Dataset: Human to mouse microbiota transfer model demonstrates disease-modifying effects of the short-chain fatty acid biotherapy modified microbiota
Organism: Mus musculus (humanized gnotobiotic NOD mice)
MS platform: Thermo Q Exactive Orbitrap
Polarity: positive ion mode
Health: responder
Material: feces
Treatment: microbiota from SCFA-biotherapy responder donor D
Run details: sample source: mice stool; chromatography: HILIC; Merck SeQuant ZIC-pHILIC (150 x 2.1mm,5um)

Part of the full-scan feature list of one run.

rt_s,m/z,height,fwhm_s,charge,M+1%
1083,148.117,2.0e6,13,-,-
1084,348.192,1.1e6,37,-,-
1085,224.113,4.1e6,37,1,9
1086,325.178,1.0e6,24,-,-
1087,148.111,3.2e6,7,-,-
1087,351.177,2.7e6,27,1,23
1087,376.184,1.2e6,22,-,-
1087,148.088,1.1e6,24,-,-
1088,220.155,2.9e6,30,-,-
1088,191.103,1.8e6,14,-,-
1088,216.633,1.8e6,16,-,-
1088,310.076,1.6e6,55,-,-
1088,341.764,1.0e6,24,-,-
1089,148.153,2.9e6,12,-,-
1089,147.113,1.3e6,33,-,-
1089,219.011,2.0e6,16,-,-
1089,323.197,1.8e6,28,1,25
1089,233.956,1.7e6,16,-,-
1089,203.980,1.3e6,14,-,-
1091,148.146,3.9e6,20,-,-
1092,307.177,2.6e6,65,1,25
1092,383.123,9.7e5,19,-,-
1093,346.176,1.2e6,30,-,-
1094,116.082,4.0e6,51,1,6
1094,361.140,2.3e6,16,1,24
1094,104.071,1.3e6,140,-,-
1094,144.983,1.2e6,124,-,-
1095,684.256,1.7e6,26,-,-
1098,362.167,1.8e6,19,1,21
1099,425.214,2.1e6,21,1,28
1104,128.954,1.0e6,37,-,-
1110,267.157,1.8e6,19,1,12
1112,245.156,1.7e6,18,-,-
1116,125.091,1.7e6,35,-,-
1116,239.160,1.1e6,63,-,-
1118,302.147,1.0e6,16,-,-
1120,293.171,2.5e6,51,-,-
1121,276.196,1.6e6,152,-,-
1127,106.086,2.3e6,35,-,-
1127,375.213,1.8e6,43,-,-
1128,142.939,1.1e6,23,-,-
1132,266.187,3.1e6,42,-,-
1135,355.223,3.5e6,33,1,22
1135,143.118,2.2e6,29,1,10
1135,320.182,1.3e6,14,1,26
1136,116.071,2.6e6,41,-,-
1137,241.155,1.4e6,49,-,-
1137,126.092,1.1e6,33,-,-
1142,281.186,1.1e6,47,-,-
1144,171.113,1.8e6,177,-,-
1148,261.181,1.3e6,23,-,-
1151,251.176,1.9e6,54,-,-
1152,253.155,1.2e6,50,-,-
1157,296.135,1.1e6,65,-,-
1159,157.134,2.0e6,27,1,10
1166,205.155,1.5e6,30,-,-
1168,346.176,1.7e6,46,-,-
1168,319.162,1.4e6,23,-,-
1170,270.643,1.3e6,16,-,-
1171,233.161,1.7e6,21,1,11
1171,178.108,1.4e6,25,-,-
1172,296.197,1.6e6,41,-,-
1173,398.204,1.4e6,52,-,-
1173,161.129,1.3e6,37,-,-
1173,359.194,1.2e6,23,-,-
1174,209.129,2.7e6,33,1,15
1177,236.150,1.1e6,24,-,-
1178,270.182,1.3e6,41,1,15
1180,149.024,1.0e6,166,-,-
1181,128.954,1.8e6,116,-,-
1182,345.182,1.4e6,26,-,-
1185,238.165,2.6e6,35,-,-
1187,148.097,3.4e6,81,-,-
1187,316.174,1.5e6,37,-,-
1187,409.197,1.2e6,35,1,28
1188,280.140,2.6e6,32,-,-
1188,267.171,2.0e6,40,1,13
1188,208.653,1.2e6,53,-,-
1188,234.109,1.1e6,17,-,-
1188,387.249,1.0e6,136,-,-
1189,351.251,1.3e6,47,2,48
1191,131.118,3.0e6,22,1,10
1191,260.197,2.4e6,17,-,-
1191,326.208,1.4e6,39,-,-
1192,274.140,2.1e6,27,1,17
1194,271.166,1.0e6,43,-,-
1197,136.097,3.9e6,35,-,-
1197,228.170,1.9e6,19,-,-
1197,255.146,1.5e6,14,1,16
1198,147.113,1.6e6,24,-,-
1199,128.107,3.6e6,36,-,-
1199,248.143,1.7e6,32,-,-
1200,290.151,9.8e5,36,-,-
1201,145.120,3.3e6,21,-,-
1202,289.232,1.3e6,17,-,-
1202,253.175,1.1e6,21,-,-
1204,284.198,1.7e6,29,-,-
1204,231.171,1.2e6,21,-,-
1206,227.140,5.0e6,55,-,-
1208,266.161,1.4e6,21,-,-
1208,324.192,1.4e6,31,1,21
1209,167.118,1.4e6,65,-,-
1209,387.188,1.1e6,23,-,-
1209,405.250,9.8e5,25,-,-
1210,537.245,2.7e6,16,1,29
1210,393.216,1.2e6,18,1,19
1210,137.108,1.2e6,22,-,-
1210,338.208,9.9e5,34,-,-
1211,234.078,3.4e6,124,-,-
1211,381.250,1.1e6,15,-,-
1212,361.197,3.2e6,20,-,-
1212,449.240,2.6e6,19,-,-
1212,465.271,2.6e6,14,-,-
1212,393.170,1.4e6,17,1,24
1212,141.114,1.0e6,155,-,-
1213,348.192,1.3e6,24,-,-
1214,197.129,2.4e6,38,-,-
1214,328.199,1.0e6,20,-,-
1214,357.222,9.7e5,18,-,-
1216,256.166,1.3e6,28,-,-
1217,380.182,2.9e6,28,1,28
1217,341.172,1.9e6,23,-,-
1218,336.192,1.8e6,27,-,-
1218,310.189,1.5e6,13,-,-
1218,295.185,1.1e6,8,-,-
1219,228.134,5.0e6,16,-,-
1219,285.160,1.9e6,37,-,-
1219,398.193,1.6e6,24,-,-
1219,189.180,1.0e6,171,-,-
1220,356.218,3.8e6,27,-,-
1220,280.166,3.0e6,14,1,24
1220,236.150,2.1e6,21,-,-
1220,355.234,1.8e6,17,-,-
1220,373.176,1.1e6,22,-,-
1221,342.203,4.2e6,31,-,-
1221,155.118,1.3e6,21,-,-
1221,303.182,1.1e6,26,-,-
1222,292.151,2.5e6,14,-,-
1223,162.617,1.7e6,13,-,-
1223,162.930,1.4e6,125,-,-
1223,425.214,1.2e6,77,-,-
1223,343.206,1.1e6,19,-,-
1224,151.580,5.0e6,12,-,-
1225,97.991,5.0e6,155,-,-
1225,245.187,3.1e6,18,-,-
1225,128.623,2.9e6,15,-,-
1225,276.728,1.4e6,27,-,-
1225,239.159,1.4e6,34,-,-
1226,338.221,3.5e6,11,-,-
1226,391.234,2.3e6,17,-,-
1226,200.189,2.2e6,16,-,-
1226,264.171,1.1e6,38,-,-
1227,244.179,4.6e6,16,-,-
1227,199.181,1.9e6,12,-,-
1227,228.180,1.5e6,32,-,-
1227,157.134,1.4e6,8,-,-
1228,151.653,3.6e6,11,-,-
1228,312.192,3.2e6,27,-,-
1228,445.241,2.6e6,13,-,-
1228,199.145,1.9e6,15,-,-
1228,187.145,1.4e6,8,-,-
1228,136.602,1.1e6,11,-,-
1229,296.161,2.0e6,20,-,-
1229,114.128,1.7e6,12,-,-
1229,374.237,1.3e6,374,-,-
1230,268.166,5.0e6,39,1,29
1230,454.348,4.5e6,310,-,-
1230,364.245,1.7e6,15,-,-
1230,276.170,1.2e6,16,-,-
1230,129.126,1.1e6,8,-,-
1231,341.263,4.8e6,179,-,-
1231,242.150,2.0e6,11,-,-
1231,343.187,1.4e6,24,-,-
1232,163.108,4.7e6,21,-,-
1232,327.191,2.5e6,15,-,-
1232,316.199,1.1e6,13,-,-
1232,240.143,1.0e6,16,-,-
1233,340.188,1.9e6,43,-,-
1233,217.155,1.7e6,14,-,-
1233,475.326,1.4e6,28,-,-
1233,576.256,1.3e6,16,-,-
1233,421.245,1.3e6,15,-,-
1234,383.228,2.8e6,12,-,-
1234,384.212,1.5e6,32,-,-
1234,451.256,1.2e6,14,-,-
1235,104.120,1.4e6,6,-,-
1235,341.764,1.1e6,17,-,-
1236,437.204,3.6e6,13,-,-
1236,151.573,1.0e6,7,-,-
1237,357.250,2.7e6,13,-,-
1237,371.182,1.8e6,37,-,-
1237,272.172,9.9e5,11,-,-
1238,179.129,2.3e6,15,-,-
1238,310.177,2.1e6,21,-,-
1238,224.129,1.8e6,98,-,-
1238,322.176,1.4e6,44,-,-
1239,302.171,4.7e6,14,-,-
1239,377.219,4.6e6,13,1,22
1239,123.041,3.6e6,404,-,-
1239,316.186,2.7e6,14,-,-
